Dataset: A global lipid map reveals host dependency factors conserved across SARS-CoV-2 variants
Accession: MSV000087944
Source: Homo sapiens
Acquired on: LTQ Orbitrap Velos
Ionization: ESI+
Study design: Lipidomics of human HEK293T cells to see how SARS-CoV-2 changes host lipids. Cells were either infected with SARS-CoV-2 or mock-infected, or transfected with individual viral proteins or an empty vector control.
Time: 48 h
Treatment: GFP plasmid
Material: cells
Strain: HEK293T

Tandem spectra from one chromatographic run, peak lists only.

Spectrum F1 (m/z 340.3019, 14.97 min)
340.3020 999
340.3584 396
339.2898 125
339.3460 82
340.2185 11
340.2099 10
340.3898 8

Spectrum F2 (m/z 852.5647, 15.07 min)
286.9921 999
184.0743 428
765.4515 164
305.0027 59
144.1065 59
106.0415 54
721.8270 53
700.2878 52
511.6516 52
279.0963 52
731.7129 52
496.9723 51
635.0385 51
331.9106 51

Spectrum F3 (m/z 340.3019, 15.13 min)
340.3017 999
340.3584 400
339.2897 113
339.3462 78
340.3920 16
340.2063 10

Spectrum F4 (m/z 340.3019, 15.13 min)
322.2814 999
266.3296 231
312.2264 200
304.3680 197
84.0881 193
305.2093 138
294.2928 113
135.1292 94
298.3345 90
262.1566 79
267.3164 79
102.1317 74
149.1841 72
90.0177 69

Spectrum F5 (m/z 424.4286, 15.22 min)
406.3489 999
105.0702 979
264.0663 734
361.0004 549
350.8754 531
253.8344 529
371.1364 510
152.1653 508
264.0418 500
190.0766 488
271.8497 476
124.0322 465

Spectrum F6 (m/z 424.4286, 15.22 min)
406.3261 999
301.1997 440
407.3159 352
225.2029 105
366.4254 93
380.3279 81
140.1698 59
364.4332 52
241.2668 48
199.1648 46
381.1136 44
383.1764 40
207.2106 37
168.8478 37

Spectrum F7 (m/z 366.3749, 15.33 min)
366.3752 999
284.2967 91

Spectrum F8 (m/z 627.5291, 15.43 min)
340.2724 999
339.2792 588
341.2886 542
270.2774 71
269.1633 56
203.1917 50
394.4200 43
609.5089 37
204.0967 32
469.2603 29
265.3315 26
271.2241 22
338.3552 22
608.5023 22

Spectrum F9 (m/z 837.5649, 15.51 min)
652.5881 999
778.6204 314
819.6349 187
777.4207 182
779.5779 143
651.7701 138
538.6196 119
650.5831 108
755.4440 92
481.4846 60
726.2701 56
750.6893 53
313.6863 50
482.3399 49

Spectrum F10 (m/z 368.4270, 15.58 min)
368.4270 999
309.2807 6

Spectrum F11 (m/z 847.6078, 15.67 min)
662.7069 999
509.2739 757
576.4355 635
749.5673 611
735.5980 602
830.4749 537
459.1580 531
829.5151 487
787.5930 485
506.2479 483
283.0225 380
788.6904 342
604.1847 336
479.4401 316

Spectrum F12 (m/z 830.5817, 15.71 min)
743.4653 999
812.4565 445
571.5990 252
570.6878 252
771.5287 214
645.5366 183
744.3972 155
772.7117 120
748.8452 116
749.7239 106
729.4239 106
770.6246 92
813.4216 85
184.0451 80

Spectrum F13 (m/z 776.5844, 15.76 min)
522.2910 999
504.3066 466
183.9871 361
717.4734 116
758.5886 59
716.8511 32
593.4516 28
520.9362 21
776.5872 20

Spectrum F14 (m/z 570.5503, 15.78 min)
272.2784 999
225.1633 402
254.2561 203
328.3454 124
496.4229 97
135.1390 78
149.1074 72
271.3332 67
137.1156 59
123.0456 53
207.2540 38
125.1155 36
163.1261 35
121.0882 34

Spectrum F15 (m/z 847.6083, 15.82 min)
789.5793 999
509.3152 515
788.8347 405
587.5474 402
459.2999 322
787.9527 280
283.0239 250
829.4086 239
746.4220 218
284.9563 203
221.9022 183
463.4074 166
565.7689 159
618.5673 153

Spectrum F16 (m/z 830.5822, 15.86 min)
743.4703 999
570.5431 339
812.6148 304
771.4529 207
571.5398 197
744.4620 116
645.6009 93
266.0344 80
732.5959 62
588.6685 62
772.6312 59
811.2374 53
184.0796 52
474.0558 51

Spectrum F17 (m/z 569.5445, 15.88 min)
271.2603 999
225.1405 426
253.1072 170
327.3838 153
495.5581 107
135.0711 78
121.0869 61
149.0836 59
137.0852 56
151.0966 53
163.2021 52
513.5898 48
157.1605 44
272.2031 42

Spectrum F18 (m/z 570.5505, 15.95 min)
272.2281 999
273.2552 575
225.1113 526
226.1297 233
254.2599 199
255.2416 150
328.2861 121
135.1221 119
149.0180 116
497.5352 114
329.2644 108
137.1312 71
123.1028 65
207.1550 58

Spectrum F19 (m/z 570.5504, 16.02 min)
272.3134 999
225.1928 439
254.3039 166
496.5480 119
328.3449 115
135.0295 86
149.1449 60
271.2844 48
123.0801 48
137.1403 46
121.0919 46
207.2107 42
172.1742 35
163.0882 35

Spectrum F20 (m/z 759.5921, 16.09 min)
701.5098 999
618.4555 371
716.5387 240
700.7115 124
741.4546 123
574.5145 105
433.2609 89
715.6940 71
447.2772 56
709.7546 49
184.0768 45
573.7133 37
503.4288 32
399.4171 30

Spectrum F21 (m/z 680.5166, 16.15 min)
184.0745 999
185.0781 290
186.0790 131
184.0510 25
125.0004 12

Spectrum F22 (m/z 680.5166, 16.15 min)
184.0372 999
185.0739 289
186.0388 125

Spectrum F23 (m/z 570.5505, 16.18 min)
272.2809 999
225.1525 464
254.2588 249
496.5583 128
328.3282 107
135.0442 102
149.1089 63
271.3279 61
123.1176 51
207.2064 44
121.1176 42
172.1994 39
158.1351 35
137.1315 33

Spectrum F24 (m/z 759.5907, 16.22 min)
701.5494 999
700.5048 240
741.5914 173
572.5480 128
447.3747 74
573.5979 66
535.0824 51
618.6238 50
183.8549 47
574.4957 40
743.0915 38
505.4454 37
642.5326 35
533.0903 32

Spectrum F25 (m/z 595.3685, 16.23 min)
576.5168 999
577.3553 658
311.2972 652
536.6590 478
537.4915 434
347.2145 399
535.5237 363
559.5213 317
137.0927 312
383.2596 303
310.3656 301
467.0015 285
502.7740 278
370.3638 266

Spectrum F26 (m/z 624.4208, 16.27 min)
537.3239 999
606.5718 293
605.5718 114
542.4272 45
548.6249 39
589.0426 38
386.2602 36
566.6241 35
284.0894 33
519.6868 30
443.4356 29
424.2403 29
523.3670 29
507.5556 29

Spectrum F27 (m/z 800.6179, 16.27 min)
617.4559 999
146.9829 514
184.0743 491
713.4943 474
595.4772 259
712.4870 206
741.4437 152
461.2564 100
460.2520 79
340.2937 64
570.5508 60
459.2523 38
94.8668 37
219.9444 34

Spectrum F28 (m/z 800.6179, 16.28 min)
741.4537 999
713.4857 178
712.5407 153
617.4657 148
740.4120 118
460.2507 107
461.3044 79
459.3454 56
570.6705 43
781.7043 42
231.0759 30
184.0146 27
601.5925 24
782.6752 15

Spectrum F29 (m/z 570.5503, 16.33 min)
272.2512 999
225.1441 512
254.2608 234
496.6060 110
328.2931 101
149.1611 91
135.1440 77
121.0248 60
570.5477 59
271.2971 56
137.1506 45
207.1250 45
123.1344 44
151.1520 41

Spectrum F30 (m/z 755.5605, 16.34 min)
184.0745 999
570.5502 859
185.0782 149
638.4545 96
225.2216 84
192.0037 83
737.6096 70
272.2978 66
514.4628 65
572.4908 49
323.9854 49
346.3336 48
697.5385 48
148.1629 33

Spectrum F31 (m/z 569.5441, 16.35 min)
271.2773 999
225.1651 401
253.2654 193
135.1457 119
495.5093 112
327.3296 108
123.1620 85
207.2552 61
121.1064 59
149.1165 58
551.5394 46
151.0324 38
513.5417 36
163.0531 35

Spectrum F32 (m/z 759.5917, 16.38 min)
701.5849 999
433.2183 712
700.5200 559
759.5818 539
447.3209 334
618.6664 300
741.5841 276
576.5194 193
655.5777 175
504.2782 157
699.6474 152
572.6891 145
716.5010 133
461.3459 118

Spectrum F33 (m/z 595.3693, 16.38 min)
577.5181 999
576.5519 646
578.5032 497
359.3074 252
355.2019 206
537.3851 199
519.3687 191
313.3441 189
289.0099 181
557.2013 181
563.3279 144
339.3162 132
507.4135 116
453.9368 112

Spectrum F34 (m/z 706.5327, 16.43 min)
184.0746 999
185.0781 276
186.0789 125
125.0006 14
184.0507 10

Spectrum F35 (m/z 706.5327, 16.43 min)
184.0379 999
185.0496 310
186.0427 139

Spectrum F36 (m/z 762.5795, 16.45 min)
184.0745 999
600.9807 68
360.2657 63
618.1528 62
750.3282 61
608.9248 60
490.6832 58
420.9163 57
176.8779 56
343.3434 56
283.9328 56
418.7340 55
414.9860 53
251.1193 53

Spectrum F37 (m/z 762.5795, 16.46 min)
621.4290 999
704.4543 625
563.4543 607
577.6076 528
183.9818 504
744.6375 411
702.8681 126
703.6595 110
743.6955 105
622.2194 98
719.3160 89
476.2988 73
603.4135 65
680.1083 60

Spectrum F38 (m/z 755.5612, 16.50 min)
184.0744 999
570.5496 330
192.0038 139
185.0784 131
737.6094 77
120.9670 54
564.5077 33
222.0155 32
95.0861 27
193.0085 27
427.7776 21
299.2623 21
572.4836 19
746.5050 18

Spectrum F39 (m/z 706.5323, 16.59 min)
183.9936 999
185.0157 302
186.0273 127
565.5172 10

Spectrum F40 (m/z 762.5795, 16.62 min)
184.0745 999
621.4911 104
579.4901 87
337.2751 62
550.3336 52
630.2184 34
374.0464 33
317.0735 33
176.1114 32
568.3675 29
513.9955 28
154.9286 28
188.8834 28
379.1547 27

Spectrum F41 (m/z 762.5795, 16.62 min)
621.4279 999
703.4955 212
184.0033 202
732.6801 109
577.4873 83
563.5557 78
704.5676 58
702.5118 35
744.6559 32
745.5861 31
730.5083 24
622.3847 20
726.6035 18
500.5387 18

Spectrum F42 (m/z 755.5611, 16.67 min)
184.0744 999
570.5488 146
185.0780 114
222.0158 21
125.0008 20
225.2234 18
622.1053 13
624.0262 12
156.9212 12
503.2275 12
95.0860 12
620.3665 11
161.9993 11
546.4254 11

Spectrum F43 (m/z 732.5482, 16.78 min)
184.0239 999
185.0219 292
186.0518 105
496.3391 11

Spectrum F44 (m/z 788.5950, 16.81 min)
730.5149 999
603.5712 358
184.1189 203
577.5084 194
770.6154 193
728.6700 183
647.4990 177
729.5668 147
589.4442 98
610.5929 90
731.1179 75
602.5443 56
745.6436 49
601.5499 36

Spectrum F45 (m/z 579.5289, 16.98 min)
266.2580 999
265.2557 768
239.2407 402
267.2950 357
248.2625 217
135.1038 161
505.5967 143
247.2865 133
504.5731 131
322.3056 127
151.1264 116
241.2906 111
321.3100 104
137.1158 102

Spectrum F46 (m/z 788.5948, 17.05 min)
730.6094 999
603.6176 893
183.9920 371
647.5674 285
577.5591 198
732.6230 172
770.4760 170
729.5994 148
602.9632 141
745.5133 124
313.2988 111
771.5509 105
706.5309 104
367.2610 66

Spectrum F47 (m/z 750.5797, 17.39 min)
184.0743 999
437.2080 184
489.3802 84
146.9844 69
704.2193 64
429.2393 64
254.1501 57
434.3181 56
650.2106 56
185.0769 55
261.2641 55
494.8535 54
200.9552 53
172.0681 52

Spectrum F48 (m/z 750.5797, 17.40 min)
609.4922 999
565.5510 964
577.5197 869
692.5903 619
184.0868 542
691.5608 430
437.3367 359
707.4626 349
392.3942 302
429.3369 277
495.3483 205
567.6017 178
732.6785 176
496.4468 105

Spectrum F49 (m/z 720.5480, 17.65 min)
184.0743 999
185.0779 251
186.0787 115
720.5469 73
125.0005 17
184.1035 15
184.0982 11

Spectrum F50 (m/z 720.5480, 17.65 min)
183.9966 999
185.0098 278
186.0297 110
596.4681 40
702.6308 21

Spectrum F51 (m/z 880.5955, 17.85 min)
793.4785 999
465.2400 127
509.2141 115
100.0061 74
520.3171 72
799.7325 69
174.8687 67
433.4752 66
236.7776 66
184.1241 66
232.9364 64
172.1125 63
310.0812 61
134.0253 60

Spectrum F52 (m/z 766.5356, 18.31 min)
184.0745 999
146.9828 494
583.4736 390
561.4910 208
625.5128 109
707.4665 98
340.2954 47
341.2983 45
339.2928 35
133.0873 30
95.0863 27
121.1021 26
247.2073 23
135.1178 22

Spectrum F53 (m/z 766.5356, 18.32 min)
707.4582 999
625.5557 943
583.5107 216
624.6689 159
184.0463 109
623.5569 79
749.5305 56
766.5424 20
706.1427 20
748.8289 15
340.4047 10

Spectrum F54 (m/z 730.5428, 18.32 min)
184.0201 999
671.4335 499
670.3974 143
547.4481 64
730.5474 44
546.5386 19
606.5986 19
589.5040 11

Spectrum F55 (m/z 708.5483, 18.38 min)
184.0745 999
185.0780 273
186.0788 118
184.0510 18
125.0006 15

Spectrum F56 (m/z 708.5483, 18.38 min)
184.0527 999
185.0217 282
186.0461 123

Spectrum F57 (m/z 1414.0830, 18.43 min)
707.5685 999
706.5555 617
708.5473 514
721.5593 144
720.5334 77
722.5924 72
1354.9263 57
891.6173 48
890.6902 45
889.8815 31
792.5963 12

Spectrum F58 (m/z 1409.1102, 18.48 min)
889.4596 999
706.4920 669
703.4943 581
720.5112 75
705.8500 67
887.9032 33
717.5189 30
886.5762 29
704.7217 19
890.2257 19
685.4962 18
707.1796 15
809.7028 13
830.4318 12

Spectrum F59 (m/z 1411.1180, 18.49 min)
890.5764 999
707.5427 799
891.5557 770
704.5931 571
706.5216 456
889.5300 444
708.5330 379
705.5535 333
703.5468 312
721.5836 77
720.5080 71
718.6442 48
722.6184 47
888.4054 25

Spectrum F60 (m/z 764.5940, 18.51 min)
184.0428 999
623.5416 667
706.5303 263
746.6749 130
524.4377 116
734.3744 67
579.6282 41
480.3718 39
705.4665 33
591.6143 30
578.6604 17
747.7884 15
584.5923 14
577.5540 12
